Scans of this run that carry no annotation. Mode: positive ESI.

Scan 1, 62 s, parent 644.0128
ProductMz, I
269.986, 8
402.769, 10
444.133, 6
525.043, 11
538.015, 13
556.929, 11
573.781, 12
602.024, 22
603.017, 17
622.015, 6
644.013, 100

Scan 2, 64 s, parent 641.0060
ProductMz, I
290.364, 49
443.081, 38
449.141, 43
455.732, 39
458.737, 20
489.841, 39
534.708, 30
538.011, 37
555.871, 21
582.169, 29
602.027, 100
603.010, 29

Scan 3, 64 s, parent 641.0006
ProductMz, I
210.900, 40
232.938, 33
331.966, 35
423.790, 47
451.888, 30
517.992, 31
518.022, 37
555.965, 39
582.034, 32
602.001, 42
602.053, 44
603.005, 50
622.074, 56
640.993, 100

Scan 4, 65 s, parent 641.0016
ProductMz, I
313.202, 43
398.857, 31
407.139, 33
508.693, 21
516.810, 35
524.755, 35
527.723, 18
545.758, 29
563.885, 32
601.997, 100
602.994, 20
604.026, 19
625.200, 25
631.114, 25

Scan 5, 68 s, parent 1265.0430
ProductMz, I
471.195, 11
560.706, 7
570.658, 7
578.716, 8
588.059, 9
622.040, 10
644.013, 100
645.011, 52
645.067, 9
646.037, 6
772.532, 10
1162.534, 7
1223.701, 7
1236.469, 14

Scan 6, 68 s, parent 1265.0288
ProductMz, I
609.164, 16
622.037, 11
642.478, 11
644.017, 100
644.843, 12
645.001, 27
645.039, 19
645.114, 12
647.013, 12
802.797, 11
879.951, 13
934.847, 10
1062.670, 12
1086.478, 10

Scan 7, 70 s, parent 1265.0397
ProductMz, I
414.850, 14
525.744, 10
603.761, 8
643.956, 32
644.015, 100
644.883, 10
644.992, 12
645.122, 15
658.080, 10
855.096, 19
883.086, 10
946.510, 11
996.300, 15
1091.695, 9

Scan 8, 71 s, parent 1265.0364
ProductMz, I
505.783, 12
595.580, 11
644.013, 100
644.074, 16
645.006, 11
766.121, 10
881.970, 6
885.739, 9
888.837, 7
907.713, 7
979.330, 12
1014.557, 10
1019.319, 12
1086.682, 8

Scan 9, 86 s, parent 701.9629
ProductMz, I
319.172, 12
350.946, 9
352.898, 12
462.712, 9
495.167, 10
542.664, 9
554.797, 13
565.040, 11
582.023, 24
602.023, 17
644.012, 100
656.017, 15
685.970, 19
686.119, 12

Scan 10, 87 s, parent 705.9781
ProductMz, I
288.918, 15
361.179, 17
393.977, 9
455.986, 10
494.934, 10
562.010, 18
582.031, 8
602.023, 18
603.018, 19
644.008, 100
645.011, 27
650.957, 8
657.982, 9
685.957, 11

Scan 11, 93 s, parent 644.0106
ProductMz, I
175.032, 11
187.966, 13
269.943, 16
269.982, 9
308.926, 14
353.947, 13
416.045, 10
425.819, 10
535.956, 10
602.026, 58
603.012, 16
619.967, 11
640.998, 13
644.006, 100

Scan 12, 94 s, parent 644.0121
ProductMz, I
265.934, 18
313.096, 23
330.988, 27
393.983, 17
455.964, 28
456.008, 13
484.749, 23
517.969, 13
518.013, 28
520.983, 29
541.979, 24
599.961, 20
602.030, 100
623.055, 20

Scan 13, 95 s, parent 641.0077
ProductMz, I
355.905, 15
396.856, 12
410.973, 16
447.009, 11
454.965, 16
484.850, 18
497.993, 15
540.006, 13
573.833, 14
601.992, 41
602.029, 100
602.088, 22
602.124, 18
631.037, 18

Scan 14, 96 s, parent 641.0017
ProductMz, I
469.206, 25
504.193, 21
519.031, 29
545.057, 32
566.898, 20
602.018, 100
602.084, 23
617.954, 27

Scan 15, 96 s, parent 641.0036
ProductMz, I
230.883, 23
268.951, 31
311.984, 21
416.846, 30
445.901, 24
499.960, 26
501.976, 14
518.071, 19
534.813, 18
539.996, 16
575.031, 16
583.052, 17
602.026, 100
607.059, 15

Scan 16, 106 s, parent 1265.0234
ProductMz, I
380.744, 14
543.233, 12
644.005, 100
644.072, 13
645.014, 18
650.701, 14
776.761, 7
981.760, 11
1001.341, 8
1005.902, 7
1064.423, 10
1077.425, 8
1113.517, 7
1137.859, 6

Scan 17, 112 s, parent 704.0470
ProductMz, I
339.827, 19
366.912, 17
372.837, 15
382.811, 14
422.916, 13
456.005, 17
484.767, 12
602.009, 25
602.052, 12
622.022, 14
638.397, 14
644.008, 100
645.000, 26
685.978, 43

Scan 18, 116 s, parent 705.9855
ProductMz, I
371.969, 9
520.770, 11
538.750, 8
540.031, 10
582.022, 12
601.971, 18
602.026, 41
617.964, 10
644.023, 100
648.624, 9
657.979, 8
685.964, 13
686.026, 11
705.990, 32

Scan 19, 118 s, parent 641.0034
ProductMz, I
451.857, 19
451.924, 18
454.714, 18
478.802, 18
503.811, 25
505.078, 20
507.042, 18
539.261, 14
566.713, 15
576.929, 15
602.024, 100
603.044, 31
638.119, 16
641.013, 27

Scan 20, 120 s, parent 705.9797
ProductMz, I
307.856, 13
335.964, 16
413.982, 13
448.871, 20
490.795, 18
553.990, 21
582.035, 22
602.012, 51
602.993, 17
644.009, 67
644.066, 17
644.992, 25
657.989, 13
705.989, 100

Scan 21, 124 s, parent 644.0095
ProductMz, I
286.839, 10
291.013, 12
387.884, 9
407.820, 12
453.971, 8
455.947, 10
475.997, 10
506.793, 17
588.922, 11
602.025, 36
620.949, 11
622.093, 11
640.031, 9
644.015, 100

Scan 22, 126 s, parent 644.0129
ProductMz, I
141.065, 11
244.983, 10
246.913, 16
331.952, 13
371.809, 15
373.976, 21
538.018, 9
553.929, 10
599.945, 10
602.016, 20
602.062, 25
603.031, 14
639.964, 13
644.021, 100

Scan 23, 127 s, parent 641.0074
ProductMz, I
226.905, 14
288.924, 23
294.895, 14
310.940, 15
334.008, 19
349.971, 15
375.015, 12
382.801, 13
425.848, 16
582.026, 12
602.032, 100
603.052, 13
619.962, 12
641.011, 22

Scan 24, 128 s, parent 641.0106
ProductMz, I
125.996, 12
308.979, 8
330.982, 9
442.909, 7
455.984, 5
497.161, 6
517.986, 8
521.998, 9
540.031, 6
581.981, 12
582.028, 7
593.067, 7
602.031, 100
605.040, 6

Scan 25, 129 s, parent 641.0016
ProductMz, I
238.951, 22
269.960, 25
301.156, 36
360.078, 55
455.973, 35
456.991, 24
481.778, 29
484.712, 22
488.808, 42
538.000, 31
540.003, 49
602.005, 100
602.040, 83
622.026, 22

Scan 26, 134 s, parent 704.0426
ProductMz, I
344.867, 9
385.980, 10
455.989, 19
538.283, 8
574.152, 8
602.024, 41
603.090, 10
641.503, 9
643.999, 100
644.685, 8
645.013, 14
657.964, 18
673.953, 15
678.029, 11

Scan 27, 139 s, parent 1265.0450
ProductMz, I
233.125, 6
264.165, 12
301.053, 10
416.888, 9
509.126, 7
606.866, 7
622.019, 7
623.080, 8
625.124, 7
644.007, 100
645.001, 15
698.694, 7
704.722, 6
1242.440, 11

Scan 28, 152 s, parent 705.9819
ProductMz, I
449.159, 12
456.141, 11
500.731, 19
533.922, 12
595.914, 16
602.014, 34
622.028, 15
644.020, 100
644.172, 17
645.019, 18
645.055, 15
685.965, 16
686.984, 11
705.982, 33

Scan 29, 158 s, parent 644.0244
ProductMz, I
188.073, 56
315.931, 21
365.087, 24
412.980, 36
518.002, 25
576.021, 21
581.205, 26
581.998, 50
587.234, 37
602.025, 100
602.157, 26
603.027, 36
603.068, 25
637.899, 21

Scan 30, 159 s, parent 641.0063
ProductMz, I
177.047, 13
297.907, 15
352.999, 12
365.734, 13
394.909, 13
502.925, 14
528.766, 16
540.040, 13
581.479, 20
602.021, 100
603.034, 14
604.030, 17
631.509, 13
641.008, 43

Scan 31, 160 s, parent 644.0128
ProductMz, I
203.136, 12
207.069, 17
229.959, 12
316.062, 13
424.997, 11
455.992, 10
459.982, 15
521.996, 10
582.011, 12
596.718, 10
602.036, 52
603.026, 32
622.035, 10
644.013, 100

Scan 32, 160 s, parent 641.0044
ProductMz, I
248.975, 12
283.978, 9
432.997, 11
436.682, 8
453.174, 9
498.697, 7
518.735, 8
539.033, 9
555.969, 9
582.022, 19
599.075, 8
602.023, 100
603.043, 21
619.963, 7

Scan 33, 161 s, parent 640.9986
ProductMz, I
139.070, 16
307.990, 15
373.965, 8
433.847, 10
444.865, 12
470.764, 8
480.796, 11
520.017, 14
534.722, 9
557.979, 7
576.338, 10
599.795, 8
602.017, 100
606.789, 12

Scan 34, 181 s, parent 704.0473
ProductMz, I
262.110, 11
434.901, 7
436.857, 7
467.042, 7
478.992, 7
536.517, 9
539.359, 7
582.006, 12
602.007, 22
640.051, 9
644.003, 100
645.009, 17
684.147, 8
695.958, 8

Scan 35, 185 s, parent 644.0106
ProductMz, I
169.132, 14
247.918, 14
259.958, 17
292.930, 13
297.988, 10
358.801, 11
415.977, 12
514.147, 11
539.987, 14
582.015, 11
601.968, 14
602.018, 100
619.941, 14
644.008, 66

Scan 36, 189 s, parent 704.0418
ProductMz, I
140.064, 10
351.009, 9
451.092, 7
513.905, 9
546.871, 10
582.010, 8
589.318, 10
598.853, 9
602.035, 7
622.000, 12
643.909, 8
644.007, 100
645.025, 9
683.288, 12

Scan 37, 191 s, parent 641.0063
ProductMz, I
116.075, 13
320.915, 16
394.766, 10
415.976, 20
455.952, 11
471.166, 9
504.969, 9
507.187, 9
543.155, 9
562.001, 10
601.969, 18
602.029, 100
604.510, 8
641.013, 21

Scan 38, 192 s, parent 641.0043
ProductMz, I
120.988, 10
144.002, 12
188.979, 11
191.080, 12
227.895, 12
279.985, 10
349.167, 15
468.938, 12
497.989, 10
537.960, 9
539.996, 10
540.945, 10
602.027, 100
603.020, 27

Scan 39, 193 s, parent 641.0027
ProductMz, I
322.969, 12
328.986, 12
330.957, 14
435.985, 21
468.887, 16
471.096, 17
506.726, 17
540.013, 17
582.140, 12
602.026, 100
603.029, 21
603.976, 17
604.036, 14
637.990, 18

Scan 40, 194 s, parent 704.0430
ProductMz, I
231.983, 10
316.926, 11
353.162, 9
396.831, 12
518.022, 9
531.036, 8
545.202, 11
578.680, 9
582.017, 10
602.029, 40
627.870, 12
644.012, 100
645.022, 16
685.992, 13

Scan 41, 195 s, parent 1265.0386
ProductMz, I
465.220, 6
548.777, 5
570.001, 11
581.923, 7
623.020, 6
644.015, 100
645.016, 12
646.001, 8
817.664, 7
821.103, 12
953.994, 6
958.439, 5
993.266, 6
1054.094, 6

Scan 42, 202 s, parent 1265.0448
ProductMz, I
219.110, 13
587.816, 7
604.233, 10
644.014, 100
645.013, 22
754.680, 10
807.323, 9
980.781, 7
1038.998, 7
1059.670, 12
1074.926, 10
1144.552, 9
1206.887, 8
1209.070, 9

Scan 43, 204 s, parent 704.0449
ProductMz, I
292.883, 9
343.033, 9
343.802, 10
352.810, 9
397.047, 12
410.837, 9
424.889, 11
508.760, 13
599.924, 13
601.978, 10
602.021, 15
619.617, 12
644.013, 100
645.027, 22

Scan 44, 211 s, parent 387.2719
ProductMz, I
161.950, 3
178.117, 30
179.123, 4
205.130, 100
206.133, 11

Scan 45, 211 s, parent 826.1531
ProductMz, I
178.118, 22
205.130, 100
206.135, 19
206.883, 11
305.930, 11
324.333, 15
429.462, 11
472.756, 10
482.717, 14
565.076, 9
622.003, 11
644.006, 21
713.122, 13
783.873, 9

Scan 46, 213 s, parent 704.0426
ProductMz, I
143.033, 16
282.901, 11
314.857, 14
321.027, 12
338.990, 17
501.098, 11
563.832, 11
573.036, 12
602.014, 40
613.916, 11
644.009, 100
645.001, 11
698.000, 12
698.962, 12

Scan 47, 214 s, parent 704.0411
ProductMz, I
183.145, 13
294.896, 12
313.047, 12
428.792, 17
455.160, 17
459.082, 17
486.786, 10
520.995, 11
550.677, 11
582.040, 22
602.029, 16
603.032, 11
622.025, 16
644.012, 100

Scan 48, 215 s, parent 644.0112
ProductMz, I
123.996, 15
263.109, 14
370.956, 11
404.831, 19
455.989, 15
497.678, 12
534.427, 15
544.023, 17
544.959, 15
582.000, 15
602.019, 47
603.017, 23
639.988, 11
644.003, 100

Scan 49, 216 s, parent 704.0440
ProductMz, I
145.055, 15
272.932, 15
370.915, 12
377.210, 11
383.173, 12
400.914, 16
492.920, 16
501.134, 19
571.039, 18
644.015, 100
645.018, 12
646.995, 13
659.607, 11
695.060, 17

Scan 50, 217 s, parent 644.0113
ProductMz, I
211.183, 9
317.799, 9
317.992, 10
374.973, 9
381.900, 11
394.920, 11
426.408, 10
507.116, 11
523.338, 10
562.003, 13
582.026, 13
602.025, 69
603.035, 15
644.012, 100

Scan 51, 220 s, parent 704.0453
ProductMz, I
206.936, 10
267.245, 8
288.940, 9
331.661, 8
368.983, 13
373.227, 11
410.912, 9
475.960, 12
592.836, 9
602.020, 28
622.031, 12
644.004, 100
645.021, 24
694.187, 8

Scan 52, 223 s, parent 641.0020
ProductMz, I
223.939, 14
393.981, 13
414.791, 10
502.957, 9
518.001, 18
524.228, 9
532.044, 15
540.028, 10
598.935, 10
602.027, 100
622.026, 17
634.688, 9
637.893, 10
641.010, 46

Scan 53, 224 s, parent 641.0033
ProductMz, I
217.110, 16
327.816, 13
352.979, 16
414.908, 13
473.901, 15
476.784, 14
542.925, 11
562.865, 14
582.013, 15
602.026, 100
603.043, 34
619.934, 20
631.004, 14
640.996, 31

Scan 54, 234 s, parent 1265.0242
ProductMz, I
233.080, 7
502.699, 10
526.863, 7
582.767, 8
602.779, 9
622.038, 10
644.013, 100
644.978, 16
645.013, 23
746.761, 8
834.694, 8
873.279, 9
1100.538, 10
1227.412, 11

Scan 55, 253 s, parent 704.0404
ProductMz, I
129.102, 15
310.982, 13
322.868, 12
343.907, 12
420.751, 16
446.677, 10
468.321, 12
502.076, 10
590.443, 12
602.019, 25
644.013, 100
645.028, 28
669.004, 10
685.954, 21

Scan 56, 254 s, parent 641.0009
ProductMz, I
293.986, 14
300.971, 15
324.967, 16
380.923, 18
393.959, 18
423.224, 15
425.017, 15
478.016, 15
493.863, 20
518.735, 15
528.432, 17
566.879, 17
602.024, 100
641.007, 20

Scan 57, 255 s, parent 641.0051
ProductMz, I
137.057, 32
311.175, 27
369.120, 37
459.823, 34
481.106, 30
502.874, 33
517.930, 28
561.055, 30
584.057, 26
602.026, 100
603.020, 58
604.029, 36
610.753, 26
634.125, 28

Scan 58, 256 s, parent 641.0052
ProductMz, I
172.117, 16
245.027, 16
350.946, 14
355.207, 14
360.793, 15
391.201, 20
414.805, 16
435.808, 14
518.834, 16
537.970, 17
540.000, 20
542.013, 21
602.025, 100
602.148, 21

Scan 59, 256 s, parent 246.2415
ProductMz, I
131.052, 14
140.987, 12
147.115, 10
163.145, 11
164.150, 14
182.157, 5
189.051, 12
198.895, 9
202.214, 12
203.215, 10
229.198, 14
246.240, 100

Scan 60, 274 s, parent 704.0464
ProductMz, I
169.059, 9
225.017, 11
321.032, 13
333.951, 11
351.016, 15
407.854, 10
517.188, 9
521.739, 11
563.221, 9
583.000, 12
602.035, 12
643.496, 11
644.010, 100
645.007, 21

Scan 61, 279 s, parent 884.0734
ProductMz, I
263.053, 100
263.104, 8
264.052, 20
264.079, 5
455.976, 5
487.010, 5
552.523, 4
613.075, 6
644.010, 21
664.110, 6
707.905, 5
732.860, 7
756.763, 5
787.063, 5

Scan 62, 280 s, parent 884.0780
ProductMz, I
263.056, 100
264.055, 19
265.045, 16
272.126, 6
282.857, 6
484.018, 7
495.787, 6
530.557, 8
554.930, 5
601.082, 6
644.018, 41
657.318, 7
723.248, 7
820.876, 6

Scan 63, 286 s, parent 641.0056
ProductMz, I
196.094, 25
198.015, 25
234.125, 26
252.033, 39
323.812, 25
329.965, 30
372.172, 27
444.095, 25
513.860, 25
538.002, 24
567.279, 29
601.962, 24
602.022, 100
603.041, 31

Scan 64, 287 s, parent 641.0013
ProductMz, I
100.949, 17
288.997, 17
404.773, 20
495.003, 11
512.971, 15
518.489, 15
526.112, 14
531.884, 16
553.036, 12
575.213, 12
582.033, 14
582.160, 16
602.027, 100
641.006, 27

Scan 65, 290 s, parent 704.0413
ProductMz, I
154.049, 16
188.003, 16
238.888, 14
304.954, 17
313.205, 14
318.233, 15
404.168, 15
420.787, 20
466.147, 13
540.033, 18
578.962, 14
644.014, 100
646.012, 15
650.236, 15

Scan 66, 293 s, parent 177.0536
ProductMz, I
121.025, 92
133.097, 16
136.935, 18
149.000, 24
149.023, 100
149.061, 19

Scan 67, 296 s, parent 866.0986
ProductMz, I
160.982, 20
199.189, 16
245.076, 100
357.103, 16
394.988, 22
405.954, 13
443.002, 15
526.133, 22
585.400, 18
622.036, 17
646.989, 13
650.722, 15
760.905, 26
777.618, 14

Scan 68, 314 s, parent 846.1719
ProductMz, I
139.915, 8
140.070, 8
225.146, 19
226.140, 7
270.979, 7
288.937, 8
311.189, 7
356.730, 8
409.061, 8
582.027, 8
644.011, 100
645.002, 23
646.060, 8
688.953, 7

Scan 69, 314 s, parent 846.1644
ProductMz, I
225.144, 26
285.009, 7
353.921, 8
366.051, 8
377.041, 8
396.906, 10
544.956, 8
563.783, 7
643.921, 10
644.015, 100
645.012, 12
695.943, 8
720.962, 10
739.108, 9

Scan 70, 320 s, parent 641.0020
ProductMz, I
116.001, 37
207.118, 38
286.959, 27
311.253, 31
312.141, 46
390.920, 43
417.012, 31
492.098, 55
501.459, 42
569.014, 34
581.013, 35
602.007, 100
602.051, 79
621.998, 54

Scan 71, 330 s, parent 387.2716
ProductMz, I
114.030, 13
115.960, 11
136.995, 9
197.097, 11
252.117, 12
254.940, 12
261.118, 20
261.180, 12
283.151, 7
288.797, 8
299.055, 13
304.718, 8
387.268, 100

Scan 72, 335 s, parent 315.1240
ProductMz, I
101.084, 10
104.909, 6
105.033, 54
106.037, 16
114.925, 5
149.061, 100
150.067, 5
171.113, 6
202.894, 6
232.923, 6
250.880, 4
313.229, 5

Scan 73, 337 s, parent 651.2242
ProductMz, I
107.976, 7
205.148, 10
275.948, 6
300.998, 6
337.113, 100
338.048, 6
338.114, 33
339.070, 6
339.125, 8
381.126, 6
402.205, 5
408.996, 6
453.072, 7
467.391, 6

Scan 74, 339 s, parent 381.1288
ProductMz, I
109.102, 5
171.014, 6
191.030, 7
223.830, 5
234.992, 7
287.949, 6
292.926, 7
307.822, 7
311.955, 9
331.220, 8
331.971, 9
353.061, 7
379.296, 6
381.130, 100

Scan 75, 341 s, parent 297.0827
ProductMz, I
121.102, 13
125.088, 14
218.931, 10
225.034, 54
226.057, 21
248.989, 45
265.022, 52
266.011, 17
267.000, 53
267.994, 22
281.049, 100
282.051, 18
283.027, 81
284.010, 15

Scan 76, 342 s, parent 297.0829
ProductMz, I
225.048, 54
226.050, 9
248.997, 28
249.996, 9
265.024, 59
266.018, 10
267.001, 54
268.004, 19
269.021, 9
281.055, 100
282.062, 15
283.032, 95
284.033, 27
285.022, 9

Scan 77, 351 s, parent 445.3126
ProductMz, I
173.021, 5
197.086, 8
203.908, 5
323.226, 9
334.220, 9
353.118, 6
361.005, 5
365.141, 9
366.160, 8
384.155, 5
392.054, 5
419.178, 11
432.943, 5
445.310, 100

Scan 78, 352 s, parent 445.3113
ProductMz, I
228.199, 5
239.089, 6
310.989, 3
323.093, 4
354.042, 3
363.008, 7
369.158, 6
369.192, 9
383.156, 3
387.155, 5
401.160, 5
420.170, 6
428.027, 5
445.312, 100

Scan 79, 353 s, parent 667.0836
ProductMz, I
184.836, 3
540.013, 16
558.022, 4
621.954, 3
622.031, 100
623.032, 17

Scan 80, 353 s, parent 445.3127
ProductMz, I
153.005, 18
174.093, 14
219.100, 16
234.078, 21
248.221, 10
248.892, 12
253.022, 14
257.938, 13
313.181, 12
341.234, 12
363.240, 10
384.155, 14
401.161, 10
445.310, 100

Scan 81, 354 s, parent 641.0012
ProductMz, I
161.000, 65
211.943, 40
240.951, 46
287.120, 65
334.303, 53
425.001, 40
473.195, 45
500.481, 68
518.482, 71
582.012, 100
585.085, 40
586.026, 59
602.022, 93
639.310, 49

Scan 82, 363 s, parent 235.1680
ProductMz, I
118.946, 11
133.102, 5
159.115, 15
163.080, 12
177.090, 12
179.103, 100
180.110, 10
219.139, 29
235.166, 36

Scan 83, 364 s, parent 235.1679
ProductMz, I
115.004, 11
117.993, 11
163.070, 11
178.078, 7
179.104, 100
180.111, 9
185.133, 7
195.116, 8
219.143, 8
222.098, 6
235.166, 87

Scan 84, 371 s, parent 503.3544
ProductMz, I
220.015, 6
223.122, 6
228.964, 8
301.237, 4
315.075, 10
339.295, 5
385.032, 10
389.249, 8
415.160, 6
445.266, 9
446.265, 10
462.263, 7
501.039, 5
503.353, 100

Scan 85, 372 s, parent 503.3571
ProductMz, I
169.987, 6
189.088, 5
194.998, 8
197.121, 7
213.149, 7
217.121, 6
272.828, 6
320.807, 6
323.089, 5
393.186, 6
426.015, 7
442.981, 6
445.270, 14
503.355, 100

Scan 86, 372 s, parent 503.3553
ProductMz, I
121.032, 24
163.990, 16
195.001, 15
228.967, 19
246.988, 14
250.097, 19
267.052, 18
328.943, 16
385.090, 24
386.088, 17
402.833, 14
445.261, 37
500.377, 15
503.356, 100

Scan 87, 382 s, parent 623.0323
ProductMz, I
269.935, 6
289.943, 7
331.954, 10
373.962, 7
393.969, 24
413.977, 11
415.970, 12
455.988, 16
475.995, 23
477.990, 37
540.007, 100
541.014, 11
558.018, 29
623.033, 79

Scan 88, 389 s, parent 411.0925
ProductMz, I
151.042, 14
167.049, 7
208.026, 11
209.024, 8
217.051, 6
223.065, 13
225.054, 9
274.120, 10
274.896, 7
283.050, 11
284.037, 7
299.009, 8
336.834, 6
411.093, 100

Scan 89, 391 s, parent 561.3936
ProductMz, I
135.074, 16
159.118, 15
187.058, 13
301.113, 14
315.201, 10
337.189, 20
339.020, 16
378.263, 14
386.997, 13
445.271, 10
474.220, 13
490.187, 15
542.233, 12
561.394, 100

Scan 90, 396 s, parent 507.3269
ProductMz, I
104.105, 22
159.869, 11
184.075, 13
301.140, 14
338.960, 12
349.193, 13
365.281, 12
389.816, 11
405.782, 16
425.839, 12
447.216, 13
468.536, 12
478.413, 12
507.325, 100

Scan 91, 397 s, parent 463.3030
ProductMz, I
147.083, 15
171.056, 14
196.990, 13
233.173, 13
294.321, 18
312.008, 18
312.326, 35
362.855, 17
373.962, 14
393.201, 23
406.212, 13
407.175, 19
417.231, 14
463.301, 100

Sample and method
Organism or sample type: Oculina patagonica
Mass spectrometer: maXis
Setting: 28 °C
Treatment: V. mediterranei alone in membrane
Material: coral tissue
Method: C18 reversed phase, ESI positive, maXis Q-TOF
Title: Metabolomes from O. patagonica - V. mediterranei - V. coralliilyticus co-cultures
